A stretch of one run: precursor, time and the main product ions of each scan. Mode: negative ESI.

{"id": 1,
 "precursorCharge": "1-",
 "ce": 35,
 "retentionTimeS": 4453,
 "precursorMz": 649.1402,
 "Mz": [317.3505,604.1833,606.2076,631.2827,632.4235],
 "rel_int": [26,58,1000,32,29]}

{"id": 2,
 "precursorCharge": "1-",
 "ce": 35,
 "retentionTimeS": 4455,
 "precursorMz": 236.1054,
 "Mz": [192.0873,193.1872,218.1022,219.1394],
 "rel_int": [210,1000,113,610]}

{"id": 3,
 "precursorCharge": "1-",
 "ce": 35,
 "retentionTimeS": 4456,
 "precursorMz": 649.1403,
 "Mz": [293.0923,394.1235,394.7852,591.7870,603.5342,604.2637,605.4943,606.1336,607.5427],
 "rel_int": [26,22,27,78,86,55,396,1000,33]}

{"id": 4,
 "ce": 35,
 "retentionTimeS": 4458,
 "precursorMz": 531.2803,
 "Mz": [219.0397,249.1807,253.1617,280.9815,381.2009,485.1014,487.1075,496.1300,513.0729],
 "rel_int": [25,583,112,51,27,1000,28,24,36]}

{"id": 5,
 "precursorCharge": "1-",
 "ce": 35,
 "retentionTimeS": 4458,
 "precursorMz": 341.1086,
 "Mz": [101.0042,112.9686,118.9532,130.9557,143.0108,160.9720,178.9781,322.1422,323.2539,325.3341],
 "rel_int": [43,225,169,43,244,137,1000,101,317,144]}

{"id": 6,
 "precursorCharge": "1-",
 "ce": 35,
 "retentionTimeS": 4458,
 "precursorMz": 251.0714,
 "Mz": [149.0072,168.1387,206.2116,207.1015,208.2256,209.0719,210.2364,222.0046,223.0585,224.1406],
 "rel_int": [94,87,264,495,769,313,79,261,1000,542]}

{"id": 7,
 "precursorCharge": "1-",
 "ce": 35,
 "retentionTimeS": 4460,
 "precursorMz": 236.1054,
 "Mz": [192.1184,207.2169,217.0412,218.0513],
 "rel_int": [1000,27,27,876]}

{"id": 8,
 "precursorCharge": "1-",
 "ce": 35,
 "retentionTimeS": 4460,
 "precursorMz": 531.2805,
 "Mz": [235.1474,249.2595,253.1262,330.9682,485.0344],
 "rel_int": [24,619,90,22,1000]}

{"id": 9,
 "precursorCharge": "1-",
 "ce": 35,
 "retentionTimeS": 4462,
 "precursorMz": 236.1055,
 "Mz": [192.0626,218.1217],
 "rel_int": [1000,908]}

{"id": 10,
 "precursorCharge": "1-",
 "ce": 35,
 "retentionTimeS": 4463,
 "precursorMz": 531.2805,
 "Mz": [235.1523,249.1725,253.1251,280.9115,331.0187,485.0338],
 "rel_int": [21,702,135,33,26,1000]}

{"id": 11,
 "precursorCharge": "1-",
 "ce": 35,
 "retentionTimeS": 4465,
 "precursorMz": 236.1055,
 "Mz": [192.0628,207.1555,217.1059,218.0936],
 "rel_int": [1000,26,33,975]}

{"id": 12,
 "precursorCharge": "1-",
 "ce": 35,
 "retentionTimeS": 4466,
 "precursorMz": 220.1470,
 "Mz": [205.1145],
 "rel_int": [1000]}

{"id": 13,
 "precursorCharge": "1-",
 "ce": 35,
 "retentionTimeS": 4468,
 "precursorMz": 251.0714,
 "Mz": [123.0754,145.9076,165.0821,205.1468,207.0886,208.1415,209.1719,222.1838,223.1898,224.0162],
 "rel_int": [91,76,72,85,617,421,220,443,1000,85]}

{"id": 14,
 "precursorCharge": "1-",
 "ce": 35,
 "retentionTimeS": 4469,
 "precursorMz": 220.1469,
 "Mz": [205.0885],
 "rel_int": [1000]}

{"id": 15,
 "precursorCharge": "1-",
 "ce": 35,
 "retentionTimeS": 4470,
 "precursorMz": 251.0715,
 "Mz": [167.0473,179.0127,192.9699,206.1193,207.1171,208.1462,222.1625,223.0706,232.2210,233.2004],
 "rel_int": [115,113,159,292,1000,616,456,961,158,146]}

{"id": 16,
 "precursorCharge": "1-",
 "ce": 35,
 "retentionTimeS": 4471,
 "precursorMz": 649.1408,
 "Mz": [604.6789,605.3056],
 "rel_int": [96,1000]}

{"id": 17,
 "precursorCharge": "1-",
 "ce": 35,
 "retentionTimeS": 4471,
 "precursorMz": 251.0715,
 "Mz": [168.8851,182.1783,194.2194,208.1260,209.1409,210.0631,224.2155,232.8926,234.1305,237.2341],
 "rel_int": [154,141,225,602,503,270,1000,126,235,102]}

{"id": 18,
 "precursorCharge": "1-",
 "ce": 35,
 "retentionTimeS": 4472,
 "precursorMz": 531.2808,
 "Mz": [249.2141,250.2075,253.2566,253.9364,341.0482,382.1859,409.9297,468.2209,486.2565,496.2737],
 "rel_int": [339,826,244,42,40,54,116,58,1000,223]}

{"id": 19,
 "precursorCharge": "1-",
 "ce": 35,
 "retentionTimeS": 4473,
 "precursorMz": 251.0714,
 "Mz": [149.0999,178.9887,206.1223,207.1171,208.0617,209.0004,222.1222,223.1181,233.1134,235.1393],
 "rel_int": [168,129,218,760,662,157,488,1000,189,150]}

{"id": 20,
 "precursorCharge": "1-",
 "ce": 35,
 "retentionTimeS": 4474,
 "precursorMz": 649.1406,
 "Mz": [605.2382],
 "rel_int": [1000]}

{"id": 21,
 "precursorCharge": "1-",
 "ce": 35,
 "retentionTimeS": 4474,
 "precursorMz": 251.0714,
 "Mz": [149.0123,178.0676,196.1572,207.1090,208.0719,209.1005,210.1589,222.1195,223.1278,224.1254],
 "rel_int": [125,88,101,307,1000,300,297,164,425,664]}

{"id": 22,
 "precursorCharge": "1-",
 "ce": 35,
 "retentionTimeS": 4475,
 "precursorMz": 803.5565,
 "Mz": [279.2750,553.2503,571.4517,653.5413,738.7744,742.8213,743.4884,759.3229],
 "rel_int": [21,51,35,61,29,68,1000,22]}

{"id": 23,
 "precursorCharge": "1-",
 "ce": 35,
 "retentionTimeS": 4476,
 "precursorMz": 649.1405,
 "Mz": [605.2809],
 "rel_int": [1000]}

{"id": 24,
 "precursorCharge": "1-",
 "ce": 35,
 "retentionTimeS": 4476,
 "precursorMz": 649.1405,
 "Mz": [604.4860,605.6124,606.2147,610.3297,620.2802,632.3820],
 "rel_int": [148,174,1000,30,53,29]}

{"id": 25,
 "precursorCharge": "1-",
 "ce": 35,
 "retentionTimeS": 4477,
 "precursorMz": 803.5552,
 "Mz": [594.9846,634.5860,714.8954,716.4289,743.5098,785.1382],
 "rel_int": [23,20,27,22,1000,43]}

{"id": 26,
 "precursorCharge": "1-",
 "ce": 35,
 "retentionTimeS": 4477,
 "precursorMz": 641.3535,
 "Mz": [211.1136,405.4642,465.3406,595.2786,605.1935,623.3660],
 "rel_int": [39,31,23,46,69,1000]}

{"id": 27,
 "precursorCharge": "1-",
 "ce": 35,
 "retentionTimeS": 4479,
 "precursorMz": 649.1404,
 "Mz": [469.2888,565.8662,604.4580,605.5005,606.3235,631.9048,632.8189],
 "rel_int": [30,29,106,60,1000,34,21]}

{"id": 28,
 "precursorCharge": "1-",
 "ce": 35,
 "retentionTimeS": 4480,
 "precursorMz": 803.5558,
 "Mz": [553.2498,654.9891,743.3746,757.7378],
 "rel_int": [34,43,1000,30]}

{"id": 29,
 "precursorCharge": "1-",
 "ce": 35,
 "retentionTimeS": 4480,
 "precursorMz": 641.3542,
 "Mz": [211.1025,387.3839,429.0334,447.1630,623.3165],
 "rel_int": [59,22,29,31,1000]}

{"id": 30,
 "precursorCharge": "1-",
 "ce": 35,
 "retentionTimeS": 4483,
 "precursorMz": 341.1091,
 "Mz": [113.0512,119.0080,143.0157,161.0018,178.9483,184.1635,297.1161,322.1996,323.2421,325.1455],
 "rel_int": [147,121,174,210,1000,76,166,59,287,88]}

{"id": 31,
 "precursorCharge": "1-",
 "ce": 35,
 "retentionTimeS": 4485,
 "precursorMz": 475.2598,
 "Mz": [197.0727,277.1535],
 "rel_int": [22,1000]}

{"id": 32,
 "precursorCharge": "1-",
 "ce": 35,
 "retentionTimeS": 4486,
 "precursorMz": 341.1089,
 "Mz": [100.9961,112.9753,119.0091,131.0015,143.0453,160.9329,179.0218,297.3211,323.2605,326.2186],
 "rel_int": [48,171,141,95,171,145,1000,170,522,34]}

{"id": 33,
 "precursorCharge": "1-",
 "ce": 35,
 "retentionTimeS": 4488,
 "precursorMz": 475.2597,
 "Mz": [277.2297],
 "rel_int": [1000]}

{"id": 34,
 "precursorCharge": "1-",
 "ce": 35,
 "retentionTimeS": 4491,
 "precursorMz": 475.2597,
 "Mz": [197.1463,277.2556],
 "rel_int": [20,1000]}

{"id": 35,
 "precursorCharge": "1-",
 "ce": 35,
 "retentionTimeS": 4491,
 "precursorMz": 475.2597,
 "Mz": [215.1736,277.2398,278.2698],
 "rel_int": [21,543,1000]}

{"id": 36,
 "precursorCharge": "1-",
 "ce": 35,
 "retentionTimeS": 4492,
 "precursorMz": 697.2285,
 "Mz": [297.2363,323.1273,341.1837,395.2571,501.2300,503.1546,519.1038,521.2327,551.2430,679.0564],
 "rel_int": [94,78,95,232,1000,103,135,707,136,127]}

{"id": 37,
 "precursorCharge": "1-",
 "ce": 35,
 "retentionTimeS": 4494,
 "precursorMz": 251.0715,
 "Mz": [181.1605,195.1406,206.1279,207.1356,208.1825,209.2005,221.9610,223.1248,233.0569],
 "rel_int": [86,89,130,1000,487,95,963,789,94]}

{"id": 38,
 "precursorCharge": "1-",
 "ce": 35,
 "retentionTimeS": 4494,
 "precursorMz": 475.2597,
 "Mz": [197.0256,215.0907,277.2532,278.3042],
 "rel_int": [31,23,886,1000]}

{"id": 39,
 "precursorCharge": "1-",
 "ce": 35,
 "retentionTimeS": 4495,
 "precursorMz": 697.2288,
 "Mz": [323.0108,341.0757,395.1415,457.2210,489.3223,501.3096,521.2670,551.2681,653.2425,679.1868],
 "rel_int": [104,190,276,96,138,1000,775,115,153,131]}

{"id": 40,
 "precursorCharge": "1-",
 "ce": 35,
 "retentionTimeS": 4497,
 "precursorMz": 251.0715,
 "Mz": [164.9942,179.1694,207.1503,208.0535,222.1152,223.1538,224.1848,233.1250,235.2086,236.0988],
 "rel_int": [83,251,1000,461,427,762,109,193,59,69]}

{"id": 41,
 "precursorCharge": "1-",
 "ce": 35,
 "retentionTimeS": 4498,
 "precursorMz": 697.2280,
 "Mz": [341.2267,351.1421,395.2374,457.0037,501.2217,519.2813,521.2619,537.2957,653.2017,679.2711],
 "rel_int": [83,66,164,91,1000,62,478,75,162,88]}

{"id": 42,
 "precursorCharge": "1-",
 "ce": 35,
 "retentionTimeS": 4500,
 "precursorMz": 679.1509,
 "Mz": [530.6655,604.9575,623.5209,632.9008,635.1133,661.1642],
 "rel_int": [20,39,22,23,1000,46]}

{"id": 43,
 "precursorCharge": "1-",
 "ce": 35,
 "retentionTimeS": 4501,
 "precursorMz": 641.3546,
 "Mz": [211.2054,387.4084,447.2402,595.0067,597.1190,623.2790],
 "rel_int": [48,26,29,21,34,1000]}

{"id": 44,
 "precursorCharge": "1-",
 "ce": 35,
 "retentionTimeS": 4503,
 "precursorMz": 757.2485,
 "Mz": [311.2953,350.7141,383.2331,394.8310,531.1108,563.0070,567.3600,581.2025,692.3264,713.2814],
 "rel_int": [172,194,272,305,765,306,167,1000,176,271]}

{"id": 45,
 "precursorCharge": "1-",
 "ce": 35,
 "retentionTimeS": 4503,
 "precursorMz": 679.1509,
 "Mz": [605.4214,633.1216,635.1448,647.3613,661.4947],
 "rel_int": [27,25,1000,22,36]}

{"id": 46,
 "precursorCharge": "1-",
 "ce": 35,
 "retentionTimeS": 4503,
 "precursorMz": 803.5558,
 "Mz": [553.3508,743.3455,757.3529],
 "rel_int": [40,1000,41]}

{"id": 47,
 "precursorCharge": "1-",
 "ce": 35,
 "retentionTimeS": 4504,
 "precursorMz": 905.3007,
 "Mz": [353.3718,515.1405,729.1385,875.2273,886.1817,887.2999],
 "rel_int": [38,30,32,701,70,1000]}

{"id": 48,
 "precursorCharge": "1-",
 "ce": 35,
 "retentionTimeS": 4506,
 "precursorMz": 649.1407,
 "Mz": [590.6309,606.2859],
 "rel_int": [44,1000]}

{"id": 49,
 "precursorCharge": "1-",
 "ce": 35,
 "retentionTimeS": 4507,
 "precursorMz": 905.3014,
 "Mz": [353.2344,515.4037,875.1609,887.2411],
 "rel_int": [31,23,613,1000]}

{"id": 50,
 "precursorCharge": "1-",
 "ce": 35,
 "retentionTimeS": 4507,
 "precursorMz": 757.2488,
 "Mz": [395.0701,401.2657,487.2255,531.2087,545.1234,549.3098,563.2035,581.2108,713.0690,739.2527],
 "rel_int": [254,173,289,1000,472,300,465,924,195,539]}

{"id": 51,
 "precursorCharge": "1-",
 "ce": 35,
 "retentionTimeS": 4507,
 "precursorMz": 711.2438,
 "Mz": [241.1993,256.1202,279.2370,280.1994,281.2784,447.2671,503.0157,521.2817,535.3288,549.3879],
 "rel_int": [63,48,305,236,55,29,80,32,1000,34]}

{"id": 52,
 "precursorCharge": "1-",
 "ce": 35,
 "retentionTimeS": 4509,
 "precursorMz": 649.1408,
 "Mz": [535.2405,582.0638,590.2925,605.3754,606.3317,631.6081,636.1652],
 "rel_int": [22,37,22,129,1000,45,22]}

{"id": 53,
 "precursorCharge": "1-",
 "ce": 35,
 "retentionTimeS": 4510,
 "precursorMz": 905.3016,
 "Mz": [353.2661,857.1924,874.6733,875.3064,886.4730,887.2482],
 "rel_int": [25,32,124,605,130,1000]}

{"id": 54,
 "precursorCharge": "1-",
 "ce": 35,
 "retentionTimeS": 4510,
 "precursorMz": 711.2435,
 "Mz": [241.1696,256.2026,279.1699,280.2284,281.3453,503.3044,517.2347,534.7256,535.3561,549.3873],
 "rel_int": [52,87,282,263,52,88,33,36,1000,46]}

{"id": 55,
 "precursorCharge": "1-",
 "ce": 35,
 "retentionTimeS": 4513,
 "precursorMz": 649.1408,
 "Mz": [375.3429,461.3197,545.2559,589.9638,603.4396,604.4230,605.5637,606.2460],
 "rel_int": [45,24,29,61,30,40,109,1000]}

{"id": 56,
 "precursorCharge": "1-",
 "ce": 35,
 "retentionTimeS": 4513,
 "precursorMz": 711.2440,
 "Mz": [256.1645,270.1030,279.2261,280.1861,429.3528,448.4498,503.2619,517.2679,535.2022,536.2354],
 "rel_int": [92,34,274,143,25,27,108,27,1000,61]}

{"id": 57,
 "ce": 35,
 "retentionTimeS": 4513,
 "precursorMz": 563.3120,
 "Mz": [269.0848,270.1719,311.0698,431.2328,443.2879,503.2256],
 "rel_int": [1000,27,42,234,38,868]}

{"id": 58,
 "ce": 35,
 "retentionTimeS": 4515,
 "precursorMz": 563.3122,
 "Mz": [269.0817,270.0649,311.1953,431.1998,443.2255,503.3154],
 "rel_int": [822,22,36,139,27,1000]}

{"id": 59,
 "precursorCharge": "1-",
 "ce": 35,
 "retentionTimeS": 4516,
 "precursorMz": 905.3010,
 "Mz": [355.8011,694.1494,875.5130,876.1904,886.0523,887.5750,888.3374],
 "rel_int": [33,32,100,672,23,125,1000]}

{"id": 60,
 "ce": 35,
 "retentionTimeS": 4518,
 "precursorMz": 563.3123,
 "Mz": [269.0758,277.2949,431.1985,443.1720,502.6106,503.2508],
 "rel_int": [593,22,104,28,111,1000]}

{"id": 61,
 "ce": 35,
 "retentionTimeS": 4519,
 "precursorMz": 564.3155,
 "Mz": [269.0582,270.0773,271.2823,431.2023,432.2831,503.3166,504.3055],
 "rel_int": [314,383,20,37,79,1000,965]}

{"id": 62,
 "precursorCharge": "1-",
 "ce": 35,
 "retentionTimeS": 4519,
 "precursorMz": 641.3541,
 "Mz": [448.3802,598.2260,623.8519,624.4622],
 "rel_int": [40,50,123,1000]}

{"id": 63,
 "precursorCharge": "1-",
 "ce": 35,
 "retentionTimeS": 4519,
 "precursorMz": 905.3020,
 "Mz": [876.1945,888.2545],
 "rel_int": [517,1000]}

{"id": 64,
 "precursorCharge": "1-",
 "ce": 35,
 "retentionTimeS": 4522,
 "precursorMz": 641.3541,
 "Mz": [211.2687,387.3007,429.3618,447.1692,597.5156,623.3953],
 "rel_int": [37,41,30,29,22,1000]}

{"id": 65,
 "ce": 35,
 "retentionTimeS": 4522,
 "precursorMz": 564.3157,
 "Mz": [269.0757,270.0564,432.1887,444.1210,503.2170,504.3496],
 "rel_int": [322,352,90,26,831,1000]}

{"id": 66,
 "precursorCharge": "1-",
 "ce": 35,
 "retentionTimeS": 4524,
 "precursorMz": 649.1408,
 "Mz": [605.2668],
 "rel_int": [1000]}

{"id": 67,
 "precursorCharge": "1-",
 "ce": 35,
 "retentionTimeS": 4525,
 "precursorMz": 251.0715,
 "Mz": [166.1212,179.0625,206.0647,207.1975,207.9610,222.1463,223.0637,233.1918,235.0953,251.0714],
 "rel_int": [9,10,8,67,25,30,79,13,9,1000]}

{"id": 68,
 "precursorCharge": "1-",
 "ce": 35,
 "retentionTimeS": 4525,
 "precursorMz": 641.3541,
 "Mz": [211.1404,387.2675,447.2828,597.4291,623.3199],
 "rel_int": [39,37,22,30,1000]}

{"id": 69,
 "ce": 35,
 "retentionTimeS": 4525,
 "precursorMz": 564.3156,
 "Mz": [269.0930,270.1141,278.2429,431.1719,432.3273,503.3027,504.2358],
 "rel_int": [271,284,25,21,95,593,1000]}

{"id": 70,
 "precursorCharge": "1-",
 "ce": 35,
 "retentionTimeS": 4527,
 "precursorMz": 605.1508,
 "Mz": [269.0518,311.1048,443.0975,455.2789,473.1332,545.2206,563.1983],
 "rel_int": [1000,48,46,25,304,335,692]}

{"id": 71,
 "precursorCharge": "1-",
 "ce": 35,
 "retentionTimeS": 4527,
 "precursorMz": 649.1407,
 "Mz": [605.1235],
 "rel_int": [1000]}

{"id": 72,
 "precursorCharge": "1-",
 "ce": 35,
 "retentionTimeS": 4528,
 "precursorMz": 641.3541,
 "Mz": [211.1893,387.3784,405.3254,447.3297,597.4358,623.3581],
 "rel_int": [26,24,22,29,23,1000]}

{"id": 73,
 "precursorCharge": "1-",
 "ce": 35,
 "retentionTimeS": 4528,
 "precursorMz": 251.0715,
 "Mz": [162.9376,167.0160,194.0869,206.0263,206.9933,208.1005,209.1212,221.0217,222.0751,223.1548],
 "rel_int": [87,92,195,220,839,564,185,120,578,1000]}

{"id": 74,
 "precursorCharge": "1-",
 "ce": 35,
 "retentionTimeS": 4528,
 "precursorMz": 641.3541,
 "Mz": [211.1428,212.0516,388.3569,405.4985,623.8218,624.4529],
 "rel_int": [39,24,23,24,32,1000]}

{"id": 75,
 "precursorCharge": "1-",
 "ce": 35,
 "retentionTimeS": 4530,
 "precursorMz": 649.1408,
 "Mz": [605.2386],
 "rel_int": [1000]}

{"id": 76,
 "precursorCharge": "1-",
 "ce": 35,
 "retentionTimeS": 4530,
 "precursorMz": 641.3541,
 "Mz": [211.2149,388.4095,448.1199,598.3030,623.7414,624.4329],
 "rel_int": [40,31,25,58,64,1000]}

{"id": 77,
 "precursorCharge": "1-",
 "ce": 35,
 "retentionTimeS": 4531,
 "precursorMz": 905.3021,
 "Mz": [353.3121,711.3818,769.4448,875.2371,887.2319],
 "rel_int": [22,40,21,305,1000]}

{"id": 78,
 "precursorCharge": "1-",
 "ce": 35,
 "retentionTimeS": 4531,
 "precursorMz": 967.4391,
 "Mz": [589.2976,736.2648,806.3819,822.3236,840.4074,848.2780,880.3420,906.4634,924.3770,950.4061],
 "rel_int": [52,109,71,97,151,128,176,377,647,1000]}

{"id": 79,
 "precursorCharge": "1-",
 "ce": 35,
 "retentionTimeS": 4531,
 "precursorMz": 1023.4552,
 "Mz": [845.3065,847.4783,861.2698,877.3934,887.4647,905.4266,907.4379,919.3448,979.4598,1005.3398],
 "rel_int": [37,65,49,413,70,1000,75,87,79,157]}

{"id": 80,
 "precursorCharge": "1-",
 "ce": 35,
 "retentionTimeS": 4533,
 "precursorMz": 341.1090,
 "Mz": [100.9860,113.0051,118.9027,143.0405,160.9418,179.0342,297.2701,322.6815,323.3674,325.3316],
 "rel_int": [82,175,128,199,205,1000,171,88,367,148]}

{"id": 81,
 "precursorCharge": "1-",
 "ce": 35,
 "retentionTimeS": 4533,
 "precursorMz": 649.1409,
 "Mz": [445.3293,584.7025,604.1873,606.2708,608.4002,632.1836],
 "rel_int": [44,31,42,1000,20,29]}

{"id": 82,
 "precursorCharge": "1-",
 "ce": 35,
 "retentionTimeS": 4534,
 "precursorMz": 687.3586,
 "Mz": [255.2832,281.3107,403.2798,423.3500,451.0311,640.8163,643.1438,643.8333,667.0135,669.1088],
 "rel_int": [310,288,202,249,238,287,1000,183,302,878]}

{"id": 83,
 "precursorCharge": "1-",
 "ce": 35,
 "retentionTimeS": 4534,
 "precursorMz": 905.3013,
 "Mz": [353.2364,875.3282,886.0131,887.1871],
 "rel_int": [70,289,23,1000]}

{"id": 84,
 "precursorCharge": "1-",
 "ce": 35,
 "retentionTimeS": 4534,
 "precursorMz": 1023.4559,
 "Mz": [847.3905,861.1801,877.4253,887.4188,905.3724,907.5267,919.4977,961.4479,979.0387,1005.3990],
 "rel_int": [78,25,352,125,1000,60,122,41,27,135]}

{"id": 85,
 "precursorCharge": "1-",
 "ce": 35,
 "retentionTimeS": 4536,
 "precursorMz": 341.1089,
 "Mz": [113.0162,119.0561,130.9524,143.0222,161.0219,178.9382,297.3501,322.3426,323.2836,325.1036],
 "rel_int": [160,105,90,157,97,1000,55,97,271,112]}

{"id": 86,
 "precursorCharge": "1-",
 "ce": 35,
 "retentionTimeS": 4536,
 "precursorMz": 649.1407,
 "Mz": [518.4644,582.2695,606.2676],
 "rel_int": [38,24,1000]}

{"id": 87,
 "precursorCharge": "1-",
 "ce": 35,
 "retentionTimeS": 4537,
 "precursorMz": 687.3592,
 "Mz": [255.2682,279.2663,280.2273,545.2847,599.7355,641.0798,642.7692,643.4057,664.9623,669.1627],
 "rel_int": [362,1000,821,67,95,74,318,84,67,91]}

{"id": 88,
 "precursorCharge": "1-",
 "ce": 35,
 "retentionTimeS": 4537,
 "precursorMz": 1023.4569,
 "Mz": [787.3683,847.4104,861.3889,877.3302,887.5540,905.4058,907.4215,919.4424,979.3368,1005.3604],
 "rel_int": [28,65,34,396,32,1000,75,63,49,144]}

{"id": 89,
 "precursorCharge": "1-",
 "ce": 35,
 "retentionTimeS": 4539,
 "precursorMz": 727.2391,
 "Mz": [371.1288,395.1393,501.2496,515.0691,519.1899,533.2805,537.3022,551.1252,683.2281,709.3152],
 "rel_int": [90,125,1000,105,188,83,125,778,243,129]}

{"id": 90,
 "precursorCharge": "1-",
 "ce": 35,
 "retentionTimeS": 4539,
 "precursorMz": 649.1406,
 "Mz": [543.5070,595.2531,603.9203,606.2413,632.2875],
 "rel_int": [28,20,22,1000,37]}

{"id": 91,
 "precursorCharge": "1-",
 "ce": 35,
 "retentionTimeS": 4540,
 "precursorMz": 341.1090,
 "Mz": [112.8974,118.9743,130.9582,143.0579,161.0050,178.9886,297.3424,322.0763,323.2416,325.3394],
 "rel_int": [227,142,92,201,195,1000,210,62,542,112]}

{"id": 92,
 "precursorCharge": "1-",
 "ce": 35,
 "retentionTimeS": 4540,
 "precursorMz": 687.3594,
 "Mz": [249.2749,253.2424,262.2263,279.2542,280.2639,533.0471,585.3738,640.5571,642.9559,669.2447],
 "rel_int": [69,65,68,801,1000,68,81,166,425,129]}

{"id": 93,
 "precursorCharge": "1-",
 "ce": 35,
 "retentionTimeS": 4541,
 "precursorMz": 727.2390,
 "Mz": [341.2249,353.1615,371.1348,395.2310,501.1674,519.1958,533.2537,551.2454,683.0851,709.2059],
 "rel_int": [95,165,122,146,975,148,104,1000,100,138]}

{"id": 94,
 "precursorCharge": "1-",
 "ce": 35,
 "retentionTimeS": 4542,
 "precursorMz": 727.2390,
 "Mz": [341.1523,395.1559,501.1951,502.3043,519.2439,533.2401,537.3183,551.1965,552.2021,709.1593],
 "rel_int": [114,159,1000,287,150,99,108,691,228,111]}

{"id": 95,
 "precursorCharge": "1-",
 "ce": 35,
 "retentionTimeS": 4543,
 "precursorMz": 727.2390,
 "Mz": [395.1548,501.1792,502.2021,503.3151,520.2020,537.6272,551.4087,552.2458,553.2490,710.1601],
 "rel_int": [81,264,1000,307,127,105,358,363,232,107]}

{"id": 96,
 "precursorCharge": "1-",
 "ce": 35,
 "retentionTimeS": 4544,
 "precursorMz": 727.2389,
 "Mz": [353.2180,371.2018,395.1813,501.1417,519.1432,533.2369,537.1534,551.2543,683.1995,709.2628],
 "rel_int": [102,128,126,862,160,131,128,1000,142,117]}

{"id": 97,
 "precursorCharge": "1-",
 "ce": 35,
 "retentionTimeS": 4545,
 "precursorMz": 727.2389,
 "Mz": [371.2057,395.1970,501.1346,502.2177,519.2466,537.1678,551.1747,552.1848,683.1773,709.2513],
 "rel_int": [107,183,1000,255,199,115,792,150,110,145]}

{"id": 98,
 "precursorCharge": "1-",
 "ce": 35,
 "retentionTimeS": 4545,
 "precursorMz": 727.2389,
 "Mz": [396.1280,501.2010,502.2014,503.1454,520.1781,551.3116,552.2550,553.1125,684.1225,710.1282],
 "rel_int": [227,540,1000,407,335,300,812,493,149,198]}

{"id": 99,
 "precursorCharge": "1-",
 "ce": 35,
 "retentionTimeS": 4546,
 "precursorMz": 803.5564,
 "Mz": [481.1448,553.0797,743.3732,757.5109,785.2554],
 "rel_int": [27,27,1000,62,45]}

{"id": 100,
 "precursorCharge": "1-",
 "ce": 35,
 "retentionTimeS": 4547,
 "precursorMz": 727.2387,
 "Mz": [371.2205,395.2005,501.1686,502.2145,519.2188,533.1603,537.1928,551.1553,683.1832,709.1564],
 "rel_int": [129,154,1000,172,185,107,135,896,112,128]}

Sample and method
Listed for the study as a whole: Petroselinum crispum, blank sample
Mass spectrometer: LTQ-FT (Thermo Fisher Scientific)
Run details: organism: Petroselinum crispum; tissue: shoot; treatment: greenhouse grown, 15N labeled
Study: LC-MS analysis of parsley
